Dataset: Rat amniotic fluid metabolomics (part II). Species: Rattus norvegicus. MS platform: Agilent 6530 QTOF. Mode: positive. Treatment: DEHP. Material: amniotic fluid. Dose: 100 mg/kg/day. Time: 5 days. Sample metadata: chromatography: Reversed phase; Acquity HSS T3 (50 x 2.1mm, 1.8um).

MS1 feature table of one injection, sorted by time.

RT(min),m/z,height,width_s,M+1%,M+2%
1.84,443.129,2.3e3,5,-,-
1.84,86.060,1.9e3,5,-,-
1.84,152.063,1.8e3,12,-,-
1.85,291.070,7.0e3,5,-,-
1.85,284.101,2.0e3,4,-,-
1.85,58.066,3.9e3,7,-,-
1.87,145.035,4.8e3,4,-,-
1.87,295.158,2.6e3,12,21,-
1.88,276.145,4.0e3,12,-,-
1.89,157.083,3.4e3,6,-,-
1.89,186.060,2.6e3,6,-,-
1.92,178.122,3.5e3,29,-,-
1.92,145.042,2.7e3,28,-,-
1.92,132.205,2.1e3,5,-,-
1.95,297.109,1.8e3,2,-,-
1.95,151.038,1.8e3,7,-,-
1.96,375.114,3.2e3,5,21,-
1.97,110.009,3.7e3,44,-,-
1.97,155.080,3.2e3,18,-,-
1.99,132.003,3.2e3,43,-,-
1.99,262.164,2.1e3,13,28,-
2.00,143.035,1.8e3,3,-,-
2.00,212.091,5.3e3,6,-,-
2.04,274.154,2.0e3,8,-,-
2.05,280.108,1.8e3,4,-,-
2.06,170.993,1.9e3,13,-,-
2.09,126.086,2.6e3,24,-,-
2.09,151.037,2.0e3,24,-,-
2.09,129.979,1.8e3,11,-,-
2.10,274.156,2.1e3,10,-,-
2.10,147.058,4.8e3,8,-,-
2.12,136.071,3.3e3,4,-,-
2.15,187.041,3.4e3,9,-,-
2.17,196.028,4.0e3,16,-,-
2.19,136.074,4.7e3,6,-,-
2.19,231.073,4.6e3,7,-,-
2.19,152.060,1.8e3,6,-,-
2.20,94.065,4.3e3,8,-,-
2.20,163.087,2.9e3,9,-,-
2.21,227.138,3.2e3,18,-,-
